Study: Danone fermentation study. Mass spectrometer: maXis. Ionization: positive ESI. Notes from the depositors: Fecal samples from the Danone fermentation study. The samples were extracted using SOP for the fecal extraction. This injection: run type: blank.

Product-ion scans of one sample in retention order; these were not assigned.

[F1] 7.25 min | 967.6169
strong (>30%): 967.6187
medium (5-30%): 133.9676 135.9718 166.0940 208.1493 244.8602 296.2604 317.0045 317.1324 341.2074 369.0498 394.8495 432.7805 479.0350 496.6917 506.7956 521.2062 562.7727 573.3456 609.0934 613.1235 922.5966 924.0110 963.6611 965.6729
weak (<5%): 80.9475 270.8033 342.8466 443.1194 622.6979 639.6628 763.1589 771.0328 875.6045 921.5911 923.5734

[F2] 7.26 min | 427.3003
strong (>30%): 427.3022
medium (5-30%): 226.0594 413.0720 425.3706
weak (<5%): 109.1026 170.9464 171.1163 189.1259 198.9716 227.0135 232.9077 234.1163 242.0449 266.8769 303.1417 311.2993 332.6724 333.2018 333.3419 360.7655 410.2751 421.8321 425.1379 425.2875 425.3284

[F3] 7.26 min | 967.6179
strong (>30%): 967.6148
medium (5-30%): 164.9264 287.1641 296.8817 299.1548 498.7604 531.3286 602.1217 650.6844 921.6064 921.6919 922.6234 963.6536 964.6853
weak (<5%): 500.8488 514.1339 562.6981 606.7779 674.7778 731.9096 747.0075 747.5046 765.4376 866.5595 869.5716 876.9760 909.5538 924.7017 964.3536 965.0046 965.4672

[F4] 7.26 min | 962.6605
strong (>30%): 87.0388 283.0102 571.0025 776.7005 962.6644
medium (5-30%): 203.1130 260.8551 260.9200 269.9161 276.9323 284.1598 292.2175 297.0342 297.1685 320.8700 337.1103 341.2929 353.1524 372.8811 411.3585 488.7585 489.8875 506.7776 526.7277 528.7802 531.3217 681.2921 723.7756 817.5483 866.9717 877.9830 915.8719 916.0134 920.3889 921.6124 922.6136

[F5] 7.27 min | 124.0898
strong (>30%): 124.0864
medium (5-30%): 116.9743 119.9581

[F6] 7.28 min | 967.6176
strong (>30%): 967.6153
medium (5-30%): 921.6199
weak (<5%): 141.9828 161.1370 171.1041 196.1243 203.1201 217.1750 219.0227 261.1696 319.2104 336.8388 337.1024 338.1155 340.8516 342.8457 382.8675 398.8228 404.8342 445.2781 474.2698 499.0475 542.7602 544.9786 554.7263 576.9224 656.6971 685.9844 718.9299 786.9626 796.9012 875.6224 921.6903 922.6188 923.6487 963.6594

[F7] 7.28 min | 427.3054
strong (>30%): 427.3043
medium (5-30%): 153.0901 182.9966 262.9094 306.8713 425.2844
weak (<5%): 311.3001 329.2047 362.9262 368.1375 411.2303

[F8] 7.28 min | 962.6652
strong (>30%): 87.0430 164.9345 337.1035 962.6629
medium (5-30%): 101.0936 140.0588 195.9289 203.1259 209.0931 230.1460 256.9586 266.8784 284.8866 300.9226 314.1911 315.8982 322.1241 360.8817 365.1693 365.2980 424.7859 444.7824 488.9078 519.2739 600.8026 608.7996 636.2534 644.6227 645.1461 648.3893 708.4386 821.5512 873.0050 906.0625 922.6119 945.6185

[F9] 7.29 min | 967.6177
strong (>30%): 967.6233
medium (5-30%): 337.1038 921.6172 922.6207 963.6606
weak (<5%): 87.0418 223.0657 262.9093 284.8929 286.8345 328.0816 336.8800 343.1733 357.1891 365.1425 493.7136 534.9001 549.0499 552.7911 555.0304 590.3644 614.7502 626.5459 629.1285 648.9349 677.1302 708.3679 759.5229 773.9490 807.4959 866.5848 875.6444 876.6412 923.6307 964.4804 964.6509

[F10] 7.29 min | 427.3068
strong (>30%): 425.2924 427.3056
medium (5-30%): 90.9754 161.0996 366.1205 421.3925
weak (<5%): 133.1008 365.1236

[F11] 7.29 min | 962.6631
strong (>30%): 87.0434 145.0916 164.9235 175.1334 482.7647 588.0334 588.7455 611.7811 882.2332 903.5210 921.6234 923.6590 962.6489
medium (5-30%): 198.0879 203.1214 224.0159 276.0965 292.2262 337.1022 400.7913 410.8792 433.8405 443.0082 470.8109 490.7642 538.7922 543.8687 660.0331 671.6935 743.3654 747.9218 779.0238 801.0540 875.3981 922.6069 950.5042

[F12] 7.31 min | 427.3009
strong (>30%): 427.3051
medium (5-30%): 109.9282 186.8338 365.3913 425.2813
weak (<5%): 90.9777 113.0701 172.9494 235.1375 278.0929 292.7830 301.2917 313.2973 319.3086 320.8471 348.8299 359.8827 382.3495 403.0774 404.9508 407.0671 411.2610 412.2496 425.1622 425.3212

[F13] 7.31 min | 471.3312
strong (>30%): 471.3318
medium (5-30%): 125.0950 149.0601 164.9271 172.8284 225.1667 251.0335 278.8776 320.9662 390.8492 427.3367
weak (<5%): 307.1075

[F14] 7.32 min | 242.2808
strong (>30%): 242.2846
medium (5-30%): 142.9481
weak (<5%): 85.0990 124.9370 160.9583 169.0099 171.1007 179.0993 234.9491

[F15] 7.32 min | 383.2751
strong (>30%): 383.2780
medium (5-30%): 113.0604 164.0747 164.9277 217.1985 248.8541 281.8944 296.8621 338.3434 346.3018 357.7875 361.3723 381.1615 381.3421
weak (<5%): 284.8914

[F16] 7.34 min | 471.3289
strong (>30%): 471.3305
medium (5-30%): 142.9485 149.0616 167.0825 212.9568 220.0354 237.9939 266.9965 269.1283 295.2300 337.0949 338.0964 419.2464 450.1203 450.7744 468.5362
weak (<5%): 188.9821 202.9905 283.2293 290.8259 307.0825 340.9661 358.9656 448.0218

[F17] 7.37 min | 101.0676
strong (>30%): 98.0067

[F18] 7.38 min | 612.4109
strong (>30%): 612.4138
medium (5-30%): 164.9280 186.1232 233.1846 255.2270 273.1992 278.8246 304.8344 313.1719 314.8523 331.1189 337.1143 338.1095 340.2474 340.9649 409.0059 436.8148 446.2128 529.8529 531.9749 540.8012 543.0574 575.7908 595.5432 609.9170 610.3840 610.4254

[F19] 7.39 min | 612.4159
strong (>30%): 612.4149
medium (5-30%): 87.0420 115.0736 117.0933 118.0915 273.1920 337.1148
weak (<5%): 101.0938 116.0758 175.1277 186.1268 215.1439 274.9116 299.1054 300.9103 311.2930 313.2146 352.8524 427.8209 463.8952 477.8423 516.0132 522.1950 561.3586 610.4677 610.8314

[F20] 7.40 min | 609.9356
strong (>30%): 81.0677 99.0807 117.0929 127.0523 175.1359 186.1281 215.1499 233.1720 252.1779 284.8918 295.1815 313.1314 338.1107 429.2871 447.1943 525.4072 588.5076 601.4361 601.9103 603.4058 606.4875 607.2144 607.4899 607.9838
medium (5-30%): 124.9371 489.4095

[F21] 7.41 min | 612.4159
strong (>30%): 612.4099
medium (5-30%): 175.1324 186.1293 244.1672 610.4390
weak (<5%): 87.0466 100.0863 117.0942 142.9523 157.1226 193.0381 218.1793 252.8810 283.2524 291.2041 302.9055 313.1961 337.1313 365.1476 389.2481 413.2260 432.9203 493.7342 518.0917 545.7351 546.6882 550.8890 570.9921 574.7332 591.5571 610.5862

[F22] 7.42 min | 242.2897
strong (>30%): 99.1174 142.9494
medium (5-30%): 85.0989

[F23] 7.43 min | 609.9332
strong (>30%): 105.0324 117.0861 142.9496 153.0201 176.1313 186.1085 186.1274 233.1951 234.1821 238.9592 282.8457 285.2108 329.1936 337.1204 366.1445 414.9577 487.0504 564.7672 609.9301
medium (5-30%): 99.1171 175.1325 290.9589 412.0843 465.1952 470.8179 505.3400 574.7004 602.4233 605.8248

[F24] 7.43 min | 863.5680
strong (>30%): 863.5731
medium (5-30%): 81.0332 87.0413 121.9814 142.9421 180.1148 213.0563 298.8746 321.0029 382.8730 410.7865 424.7497 430.8003 496.9970 518.0461 518.3082 606.4707 659.0367 669.9573 670.7310 672.7382 759.5398 762.2347 803.5120 804.8867 817.5501 817.6064 818.5834 819.5695 841.9434 859.4927 859.6016 861.2404
weak (<5%): 260.9618 298.8308 587.3671

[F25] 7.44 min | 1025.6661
strong (>30%): 1025.6537
medium (5-30%): 145.0809 164.9298 216.8799 284.8918 288.8622 337.1021 368.8413 402.0994 404.8158 488.7556 516.7292 522.7416 524.8355 630.9432 733.7010 818.5952 863.5599 873.0091 932.6828 933.6604 937.4940 945.0006 958.6245 961.9889 979.6685 980.6561 981.6622 1021.7133
weak (<5%): 443.0358 922.6553

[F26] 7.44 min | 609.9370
strong (>30%): 99.0821 175.1396 215.1472 337.0871 337.1139 369.2678 515.0378 574.5552 579.6674
medium (5-30%): 117.0885 217.1303 233.1708 283.2543 284.0476 331.0875 362.8183 376.9356 550.3489 555.6274 575.2380 599.9460 601.9319

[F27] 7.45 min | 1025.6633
strong (>30%): 1025.6661
medium (5-30%): 87.0446 262.1779 830.9083 922.6099 979.6517 1021.7128 1022.6425 1022.7034
weak (<5%): 124.0838 145.0738 164.9313 203.1118 209.1308 258.1042 260.8622 266.8843 287.0208 337.1039 339.0423 350.7583 412.8759 475.3059 479.8159 525.9799 589.3470 612.7302 614.7662 661.0962 706.6406 760.7396 769.1799 934.6533 980.9386 1020.7103 1023.7081

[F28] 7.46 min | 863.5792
strong (>30%): 863.5709
medium (5-30%): 157.1226 226.9112 232.0548 235.1850 265.1375 272.1779 285.0326 337.1071 365.1367 409.8494 449.2948 490.3378 505.7727 532.7447 546.2297 546.6890 550.9812 694.6808 759.5175 763.4730 817.5078 817.5608 859.5817 860.0028

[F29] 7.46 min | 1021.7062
strong (>30%): 87.0454 117.0885 145.0875 204.1306 241.1089 262.9076 299.1439 365.1391 402.8638 504.7508 512.6567 551.2474 620.1252 778.8958 821.5801 933.6431 950.9455 979.6633 987.2179 1013.5286 1021.7066
medium (5-30%): 215.1662 240.1704 283.1510 337.0930 364.8587 432.9439 434.0303 534.2137 607.9741 922.6074 989.0105 1017.5446 1018.7861 1019.0626 1019.7823

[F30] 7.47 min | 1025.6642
strong (>30%): 1025.6624
medium (5-30%): 208.9131 337.1014 979.6595 1021.7059
weak (<5%): 87.0428 88.0471 142.9434 217.0359 266.8799 274.9972 292.9149 314.8918 327.9085 337.1957 371.2504 386.8199 407.1094 441.1418 442.8127 488.7493 590.6747 702.3067 705.4659 784.5269 878.2318 891.5617 902.9141 915.6572 933.6605 937.1089 980.6591 986.0779 1020.6920 1022.6839 1023.7012

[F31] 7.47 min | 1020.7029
strong (>30%): 87.0431 89.0441 401.2448 477.0379 967.6161 1020.7027
medium (5-30%): 145.0660 183.0589 217.0984 226.1211 254.9000 282.8496 337.1071 366.8091 385.8038 404.7586 431.2192 435.3000 444.8019 455.9821 484.8138 565.2958 566.6257 593.2885 607.0538 713.0334 749.4529 824.6536 846.2747 877.9900 879.0699 980.6304 981.3794 981.6520 982.3640 1010.5407

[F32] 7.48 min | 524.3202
strong (>30%): 87.0466 133.0995 186.9947 229.1414 290.8237 320.8910 337.0999 340.8008 344.8332 428.8746 465.0491 507.7153 522.3744 522.5919

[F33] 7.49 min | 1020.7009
strong (>30%): 87.0451 979.6165 1020.7032
medium (5-30%): 88.0473 97.0664 179.0968 204.1365 288.8595 314.2687 337.2186 385.2028 387.4192 399.1749 538.3533 574.7009 580.6353 614.9622 633.3412 653.1054 661.6469 675.6742 687.6917 708.8967 799.0170 820.6947 821.5240 823.0909 868.5798 936.5757 979.6923 980.3279 980.4930 980.6132 980.6820

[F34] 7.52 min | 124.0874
strong (>30%): 124.0874
medium (5-30%): 84.0465

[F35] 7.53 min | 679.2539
strong (>30%): 337.1033 365.1375
medium (5-30%): 338.1084 365.0733 366.1387
weak (<5%): 164.9304 246.2327 266.8755 367.1293 677.3967

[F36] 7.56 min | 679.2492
strong (>30%): 337.1053 365.1354
medium (5-30%): 338.1095 366.1354
weak (<5%): 137.1065 339.1078 366.0112 367.1414 485.3205 677.4229

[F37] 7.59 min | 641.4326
strong (>30%): 641.4378
medium (5-30%): 117.0812 142.9451 164.9302 175.1330 331.2090 337.0873 390.2451 589.5506 638.9571
weak (<5%): 99.0802 186.1212 233.1725 311.2964 311.8643 365.1392 367.1276 380.9955 397.0073 407.7745 409.3156 426.7649 437.2107 447.2360 545.3708 602.9665 611.3813 620.6446 634.4133 638.6045

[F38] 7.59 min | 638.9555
strong (>30%): 117.0946 142.9473 163.0734 164.9279 175.1451 186.1289 186.9110 186.9573 233.1724 244.0565 244.1680 251.1190 256.1701 270.7100 284.2802 311.2936 314.1949 331.2044 363.1657 387.2355 408.8047 409.1293 425.2403 436.1274 454.7382 460.7459 506.3261 545.3700 581.2371 619.3987 630.4421 631.4458 636.2318

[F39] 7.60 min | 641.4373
strong (>30%): 641.4364
medium (5-30%): 186.1198 233.1730
weak (<5%): 134.0869 175.1360 215.0449 215.1470 244.1631 283.2113 283.2532 283.2830 312.3283 331.2453 331.7393 337.0877 340.2465 344.9367 346.8745 360.2518 365.1368 460.7497 472.2153 505.8579 527.4036 537.6604 560.4350 590.4795 620.6160 630.4404 631.3308 638.8690 638.9242 638.9602

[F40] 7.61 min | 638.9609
strong (>30%): 117.0893 157.1010 175.1349 215.1340 233.1748 244.1645 284.2674 311.2954 325.2033 337.0999 342.8235 450.9010 589.8152 630.9317 631.1445
medium (5-30%): 110.0306 149.1205 186.1274 227.1257 261.1647 309.2730 331.2025 338.8268 367.1467 462.7448 474.2323 475.2804 584.5139 591.3712 630.4144 636.6286
